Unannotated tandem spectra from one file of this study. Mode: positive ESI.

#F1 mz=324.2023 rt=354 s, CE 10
252.1668 56; 306.1915 39; 315.1971 714; 315.6986 204
316.2001 35; 324.2026 1000

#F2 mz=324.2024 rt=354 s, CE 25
62.0595 76; 101.0592 65; 153.1018 76; 154.0859 881
158.1087 96; 171.1125 199; 172.0966 432; 197.1282 576
215.1389 810; 216.1423 71; 221.1388 1000; 243.1618 371
251.1735 79; 252.1669 508; 270.1811 191; 288.1918 554
314.2073 111; 315.1963 108

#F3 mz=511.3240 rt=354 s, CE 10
511.3240 1000; 511.6630 11

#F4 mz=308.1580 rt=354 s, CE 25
154.0862 40; 172.0968 17; 290.1474 390; 291.1509 31
308.1580 1000

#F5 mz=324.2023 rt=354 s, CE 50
82.0652 63; 99.0679 88; 110.0601 58; 110.0965 146
118.0863 151; 126.0914 75; 153.1024 87; 154.0863 1000
155.0895 66; 172.0969 71; 196.1446 69; 197.1285 391

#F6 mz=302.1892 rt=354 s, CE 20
92.0707 135; 145.1012 51; 154.0862 343; 171.1128 562
172.0968 290; 184.1206 1000; 189.1234 164; 208.1314 94
221.1388 154; 229.1604 139; 230.1539 906; 238.1655 246
245.1494 53; 287.2078 45; 288.1915 49; 293.1838 304
293.6852 80; 302.1898 102

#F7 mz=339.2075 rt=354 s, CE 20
154.0863 315; 166.1074 526; 171.1128 493; 172.0968 388
182.1197 95; 184.1206 183; 189.1235 207; 214.1550 58
245.1496 118; 266.1789 169; 267.1725 810; 275.1841 271
297.8753 49; 315.8859 54; 319.1864 68; 330.2022 485
330.7041 152; 339.2059 1000

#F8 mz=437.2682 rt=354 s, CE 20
154.0863 42; 171.1128 26; 172.0968 74; 189.1236 17
197.1284 11; 249.0982 17; 263.1604 11; 280.1801 10
342.2023 191; 343.2077 50; 364.2391 19; 364.7310 81
365.2324 28; 373.2445 14; 391.7369 11; 428.2629 60
428.7642 24; 437.2681 1000

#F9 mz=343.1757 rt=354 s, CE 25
154.0863 49; 172.0968 14; 197.1286 7; 215.1391 15
249.1178 43; 270.1468 11; 279.1522 164; 334.1707 44
334.6723 13; 337.1073 7; 343.1759 1000

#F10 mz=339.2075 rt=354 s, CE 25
153.1021 49; 154.0862 651; 166.1074 1000; 167.1108 52
171.1128 420; 172.0968 420; 182.1196 151; 184.1206 546
189.1233 111; 196.1444 96; 197.1286 92; 214.1551 149
266.1784 70; 267.1724 498; 275.1839 122; 319.1860 55
330.2025 66; 339.2053 334

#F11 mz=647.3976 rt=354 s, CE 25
154.0862 143; 197.1285 44; 215.1390 631; 306.2024 664
307.2058 43; 342.2023 1000; 343.2056 81; 433.2657 691
434.2689 72; 647.3978 309

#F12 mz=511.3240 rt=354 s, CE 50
153.1022 1000; 154.0862 367; 171.1128 71; 172.0968 102
195.1605 74; 196.1445 76

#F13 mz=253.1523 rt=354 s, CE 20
113.9637 7; 131.9742 5; 253.1522 1000

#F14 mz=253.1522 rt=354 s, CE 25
113.9638 11; 131.9743 9; 195.1128 8; 253.1522 1000

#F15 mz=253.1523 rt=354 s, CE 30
56.9648 8; 57.0700 8; 67.0542 5; 69.0699 6
81.0699 9; 84.9597 14; 95.0855 10; 104.1070 7
113.9637 25; 131.9742 22; 170.0560 7; 195.1128 27
253.1522 1000

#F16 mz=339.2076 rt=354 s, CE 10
166.1074 6; 171.1127 8; 172.0968 7; 189.1233 10
266.1789 6; 267.1726 19; 275.1838 11; 297.8753 6
298.8777 6; 315.8862 9; 330.2024 130; 330.7041 33
331.2050 7; 339.2073 1000

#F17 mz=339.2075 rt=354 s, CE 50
82.0652 82; 99.0679 87; 104.0706 43; 110.0601 61
110.0965 77; 126.0913 59; 148.0968 52; 153.1022 123
154.0862 1000; 155.0895 71; 166.1073 199; 171.1127 71
172.0968 87; 184.1206 89; 196.1444 283; 197.1285 192
214.1550 51

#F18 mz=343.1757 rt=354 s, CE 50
118.0863 86; 148.0757 97; 153.1023 201; 154.0863 1000
155.0896 91; 157.0810 227; 163.0810 179; 172.0863 92
172.0968 82; 176.0888 85; 184.0282 148; 185.0941 247
194.0994 94; 197.1285 140; 212.0995 129; 227.0704 206
228.0544 98; 245.0810 92

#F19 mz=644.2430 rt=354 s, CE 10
417.6681 7; 498.6946 163; 499.1959 57; 644.2424 1000

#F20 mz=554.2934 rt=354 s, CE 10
146.0810 12; 164.0917 19; 237.1348 10; 423.1973 5
455.9875 14; 456.9946 20; 554.2931 1000

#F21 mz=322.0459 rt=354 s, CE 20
70.0652 56; 84.9597 104; 238.0134 45; 256.0240 124
271.0348 183; 281.0191 193; 289.0454 219; 299.0296 1000
300.0330 58; 317.0402 482

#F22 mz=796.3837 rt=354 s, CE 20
184.0724 6; 255.1446 11; 576.2772 7; 593.3043 13
796.3830 1000

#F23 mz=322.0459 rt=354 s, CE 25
62.9818 96; 70.0652 124; 71.0686 41; 84.9598 527
102.9703 171; 120.9809 108; 238.0133 146; 242.0085 43
256.0241 353; 271.0349 688; 281.0192 203; 289.0454 878
290.0486 40; 299.0297 1000; 300.0331 49; 317.0403 447

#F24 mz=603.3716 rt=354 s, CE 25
81.0698 17; 154.0862 112; 171.1128 98; 172.0968 75
215.1390 39; 245.1496 45; 262.2529 29; 305.2184 33
341.2180 16; 342.2020 23; 359.2291 99; 415.2547 24
512.3075 256; 513.3112 35; 584.5771 21; 585.3603 28
586.3449 36; 603.3713 1000

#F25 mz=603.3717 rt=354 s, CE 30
118.0861 101; 154.0861 1000; 171.1127 644; 172.0967 484
197.1286 103; 214.1551 91; 245.1494 269; 287.2078 76
305.2179 130; 341.2182 109; 342.2020 179; 359.2285 522
415.2550 99; 494.2974 92; 512.3079 713; 513.3103 101
586.3440 121; 603.3715 792

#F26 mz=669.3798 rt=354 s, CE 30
154.0859 22; 171.1126 9; 172.0966 10; 215.1389 10
371.2266 17; 541.3321 22; 669.3795 1000

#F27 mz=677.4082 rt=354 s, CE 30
154.0861 1000; 166.1072 131; 171.1127 428; 172.0966 249
192.1231 95; 196.1448 68; 197.1282 94; 214.1551 78
262.1763 84; 319.1872 52; 341.2185 80; 342.2025 105
359.2287 430; 416.2389 178; 494.2984 103; 512.3081 820
513.3112 91; 677.4082 159

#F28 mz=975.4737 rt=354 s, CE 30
84.0449 224; 101.0715 1000; 147.0768 325; 159.1132 395
187.1080 488; 216.0982 718; 218.1139 318; 228.1347 323
241.0820 209; 258.1087 967; 297.1560 231; 315.1665 979
327.1300 612; 345.1405 521; 426.1983 241; 444.2090 516
455.1887 284; 513.2306 210

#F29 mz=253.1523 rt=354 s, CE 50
55.0544 166; 56.9649 1000; 57.0700 138; 58.0289 206
58.9606 213; 67.0543 150; 70.0653 303; 72.9372 179
81.0699 141; 84.9598 451; 90.9477 207; 98.0601 150
102.9703 138; 113.9637 384; 125.0710 167; 131.9742 401
167.1178 165; 195.1127 242

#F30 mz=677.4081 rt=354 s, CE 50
110.0965 50; 153.1022 80; 154.0862 1000; 171.1127 148
172.0968 189; 192.1230 54; 196.1444 114; 197.1285 132

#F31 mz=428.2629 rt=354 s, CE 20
154.0862 41; 171.1124 16; 172.0968 90; 197.1280 15
215.1386 22; 245.1487 15; 342.2017 27; 342.7174 8
355.2345 10; 355.7245 14; 356.2262 7; 364.7324 9
391.7356 12; 419.2575 60; 419.7575 22; 428.2622 1000

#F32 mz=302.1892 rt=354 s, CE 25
92.0707 104; 154.0862 259; 171.1128 205; 172.0968 144
184.1206 1000; 221.1390 135; 230.1539 202

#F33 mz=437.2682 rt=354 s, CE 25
154.0862 326; 171.1128 121; 172.0968 246; 189.1234 68
197.1285 101; 249.0982 86; 280.1800 51; 324.1916 55
342.2022 564; 343.2081 161; 364.2393 68; 364.7310 463
365.2327 160; 373.2442 75; 391.7365 90; 428.2628 139
428.7638 64; 437.2680 1000

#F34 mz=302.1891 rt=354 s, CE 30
92.0706 87; 154.0862 319; 171.1127 124; 172.0968 105
184.1206 1000; 196.1444 69; 197.1284 47; 214.1551 52
221.1389 109; 230.1538 45

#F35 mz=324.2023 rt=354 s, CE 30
110.0964 61; 118.0863 74; 135.1128 56; 153.1023 62
154.0863 1000; 155.0896 68; 158.1091 112; 171.1128 110
172.0968 283; 197.1285 645; 198.1321 53; 215.1391 441
221.1390 417; 243.1622 108; 252.1677 64; 270.1813 165
288.1919 266; 314.2076 78

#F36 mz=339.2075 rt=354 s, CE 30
148.0967 51; 153.1022 60; 154.0862 880; 155.0896 54
166.1073 1000; 167.1108 45; 171.1128 272; 172.0968 361
182.1196 107; 184.1206 816; 189.1235 54; 196.1444 186
197.1284 148; 214.1551 184; 267.1726 143; 339.2053 173

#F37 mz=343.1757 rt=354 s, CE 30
154.0863 212; 172.0968 45; 197.1285 32; 212.0994 30
215.1391 61; 249.1178 219; 270.1469 85; 279.1522 705
334.1706 106; 343.1759 1000

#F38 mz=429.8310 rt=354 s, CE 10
274.0914 8; 292.1018 11; 417.6681 10; 423.8272 7
429.8309 1000

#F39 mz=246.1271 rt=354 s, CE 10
148.0421 5; 176.9715 6; 204.9665 51; 222.9196 23
222.9772 10; 240.9098 10; 246.1269 1000

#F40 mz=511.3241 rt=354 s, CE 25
110.0710 8; 153.1021 97; 154.0861 116; 156.0762 8
171.1127 33; 172.0968 59; 196.1440 12; 197.1282 19
214.1549 11; 215.1392 29; 324.1919 6; 341.2179 16
342.2024 24; 359.2287 86; 360.2328 6; 494.2980 11
511.3238 1000

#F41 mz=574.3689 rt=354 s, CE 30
154.0863 332; 171.1130 42; 172.0968 85; 197.1286 133
215.1390 1000; 216.1425 74; 232.1656 44; 306.2024 471
307.2059 49; 367.2335 107; 385.2446 271; 386.2478 43
421.7705 145; 422.2719 63; 458.2977 98; 476.3075 86
574.3721 85

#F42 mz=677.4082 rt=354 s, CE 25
154.0863 276; 166.1071 74; 171.1128 163; 172.0965 71
192.1230 47; 262.1758 50; 359.2287 277; 416.2385 68
494.2969 56; 512.3077 1000; 513.3104 127; 677.4077 661

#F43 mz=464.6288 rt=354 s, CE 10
463.7973 17; 463.9594 15; 464.2271 44; 464.2971 125
464.3805 15; 464.7309 28; 464.7924 86; 464.9630 1000
465.0492 9; 465.1064 5

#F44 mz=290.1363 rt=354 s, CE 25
84.9597 64; 85.0284 133; 86.0963 45; 161.0184 316
166.8665 129; 168.1019 86; 220.9056 70; 221.0335 68
223.0122 44; 231.0630 114; 238.9159 58; 239.0438 81
243.9139 87; 248.9007 103; 249.0286 99; 266.9110 62
267.0386 56; 290.1364 1000

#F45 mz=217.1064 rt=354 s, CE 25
55.9352 221; 72.9621 998; 90.9731 516; 96.9627 901
114.9738 406; 132.9850 384; 134.9644 315; 135.9298 148
135.9484 271; 147.0365 134; 148.9805 205; 176.9766 869
177.9718 1000; 191.0533 167; 191.0643 195; 194.9765 277
194.9880 306; 208.8894 128

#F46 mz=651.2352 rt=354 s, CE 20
204.0845 19; 324.1116 21; 410.1445 21; 424.1525 9
424.6548 9; 425.1499 149; 425.6527 61; 497.6753 10
505.6829 22; 506.1814 31; 506.6806 180; 634.2075 35
643.2240 8; 646.2148 8; 651.2341 1000

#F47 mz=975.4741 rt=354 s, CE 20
258.1085 199; 315.1666 299; 345.1406 159; 386.2042 146
444.2091 544; 445.2415 318; 513.2305 208; 531.2404 246
532.2736 257; 572.2681 174; 641.2890 458; 659.2993 588
740.3574 472; 741.3513 173; 758.3676 1000; 759.3716 158
811.3946 175; 829.4042 307

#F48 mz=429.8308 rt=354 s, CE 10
91.0388 19; 167.0337 12; 274.0921 147; 275.0954 15
292.1026 208; 293.1050 17; 317.1018 20; 332.7985 18
407.0251 100; 417.6688 125; 418.1693 41; 429.8306 1000

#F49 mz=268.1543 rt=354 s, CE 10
245.0335 12; 268.1543 1000

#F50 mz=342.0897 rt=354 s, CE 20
72.0795 101; 87.0541 171; 88.0382 72; 240.0698 70
262.0650 146; 276.0623 248; 289.0703 1000; 290.0718 72
294.0478 66; 295.8925 163; 298.0852 251; 301.1411 131
306.0476 81; 314.9087 82; 325.0684 99; 333.0829 91
334.0777 228; 342.0896 225

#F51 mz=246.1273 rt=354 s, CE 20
70.0644 16; 74.0957 44; 86.0958 12; 99.0910 11
102.0366 75; 104.0523 19; 106.0679 18; 116.0701 24
132.9817 12; 148.0423 130; 163.0023 12; 173.0376 77
176.9717 49; 194.9823 26; 204.9669 13; 214.1549 12
240.9100 13; 246.1271 1000

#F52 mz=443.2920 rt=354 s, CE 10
385.2459 7; 434.2879 23; 434.7892 9; 443.2925 1000

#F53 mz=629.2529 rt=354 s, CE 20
72.0802 104; 214.1181 119; 230.0766 336; 240.1338 222
248.0872 322; 268.1287 236; 327.0931 117; 337.1501 115
344.1196 153; 345.1034 217; 354.1767 203; 362.1302 456
382.1717 643; 480.1720 227; 497.1987 1000; 594.2153 116
611.2416 102; 612.2257 128

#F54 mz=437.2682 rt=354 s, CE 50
110.0964 56; 118.0862 68; 126.0913 40; 153.1022 46
154.0862 1000; 155.0895 67; 171.1127 52; 172.0968 254
196.1444 81; 197.1284 200

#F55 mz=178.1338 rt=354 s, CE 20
131.9743 12; 149.9849 7; 178.1339 1000

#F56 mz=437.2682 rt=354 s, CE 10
436.7774 44; 437.2683 1000

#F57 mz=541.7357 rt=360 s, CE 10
120.0805 8; 166.0857 40; 223.1072 42; 259.0919 9
523.7243 13; 524.2190 22; 532.7299 151; 533.2311 72
533.7324 13; 541.7352 1000

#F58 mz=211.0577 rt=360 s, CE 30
55.0542 60; 56.9648 490; 70.0651 388; 81.0699 65
84.9597 200; 86.0964 106; 88.9526 100; 98.0600 67
113.9636 75; 131.9742 90; 134.0964 196; 146.9965 97
151.0754 85; 164.0705 62; 165.0070 81; 165.0910 71
182.0962 74; 211.0577 1000

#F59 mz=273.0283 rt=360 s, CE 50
55.0540 43; 55.9342 65; 56.9646 801; 58.0649 57
67.0540 51; 81.0696 48; 84.9595 262; 86.0961 49
102.9701 76; 105.0696 49; 116.9846 49; 120.9806 45
134.0123 80; 141.0221 621; 159.0327 1000; 176.9383 89
177.0434 73; 180.0807 50

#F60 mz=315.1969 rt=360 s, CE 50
82.0652 98; 100.0757 136; 110.0601 79; 110.0965 91
118.0863 55; 126.0914 83; 153.1023 83; 154.0862 1000
155.0896 68; 172.0968 129; 196.1445 56; 197.1285 237

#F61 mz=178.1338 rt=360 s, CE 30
56.9649 5; 131.9742 13; 137.1073 5; 178.1339 1000

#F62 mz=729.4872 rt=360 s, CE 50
58.0651 332; 102.0913 430; 110.0964 62; 153.1022 94
154.0861 1000; 171.1127 253; 172.0967 81; 196.1444 124
197.1284 220; 214.1549 41; 215.1389 54

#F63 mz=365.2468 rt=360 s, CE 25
154.0862 407; 171.1127 247; 172.0968 485; 186.1362 243
214.1550 43; 232.1655 50; 271.1889 1000; 279.7022 58
334.7206 137; 335.2221 43; 356.2417 544; 356.7434 176
365.2471 195

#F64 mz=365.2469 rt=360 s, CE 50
58.0652 146; 82.0652 59; 102.0914 198; 110.0601 58
126.0914 63; 144.1019 47; 153.1022 141; 154.0862 1000
155.0895 74; 171.1128 119; 172.0968 70; 184.1206 60
186.1363 193; 196.1445 144; 197.1284 114

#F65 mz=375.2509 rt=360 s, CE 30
72.0793 30; 80.9465 41; 84.9581 16; 154.0851 29
164.9194 34; 226.8924 24; 232.9274 22; 236.8773 26
249.1091 20; 250.9378 13; 254.8877 36; 264.8722 28
282.8827 20; 288.8395 20; 306.8507 17; 333.8517 18
335.1669 45; 375.2505 1000

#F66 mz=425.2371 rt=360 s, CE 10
425.2372 1000

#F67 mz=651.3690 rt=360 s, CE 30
154.0861 26; 172.0966 16; 184.0730 9; 197.1282 9
215.1387 14; 651.3688 1000

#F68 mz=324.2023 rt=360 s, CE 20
154.0861 342; 171.1127 168; 172.0967 252; 189.1233 66
197.1284 239; 215.1390 521; 221.1390 617; 242.1683 74
243.1620 398; 251.1736 157; 252.1668 1000; 260.1787 151
270.1813 79; 288.1919 351; 306.1911 388; 306.6951 96
315.1971 889; 315.6987 254

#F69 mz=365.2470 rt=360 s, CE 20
154.0863 110; 171.1128 129; 172.0969 312; 186.1363 75
232.1657 40; 271.1889 426; 279.7025 41; 334.7207 272
335.2223 93; 356.2419 715; 356.7435 233; 357.2448 44
365.2471 1000

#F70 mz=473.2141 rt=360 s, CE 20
129.0647 48; 133.0599 181; 183.0757 45; 212.1022 52
264.1005 48; 283.1395 482; 284.1426 50; 311.1345 1000
312.1378 108; 318.1496 96; 354.1761 56; 382.1721 307
420.2015 49; 439.1933 44; 464.2084 44

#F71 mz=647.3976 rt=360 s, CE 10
306.2020 5; 647.3974 1000

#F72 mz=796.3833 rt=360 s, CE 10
796.3825 1000

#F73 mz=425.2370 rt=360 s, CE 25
425.2371 1000

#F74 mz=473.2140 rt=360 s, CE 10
133.0598 270; 264.1004 128; 283.1393 116; 311.1343 390
312.1374 33; 354.1763 33; 382.1719 614; 383.1749 84
420.2014 70; 439.1923 73; 464.2085 204; 464.7089 106
473.2136 1000

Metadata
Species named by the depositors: Homo sapiens
Study: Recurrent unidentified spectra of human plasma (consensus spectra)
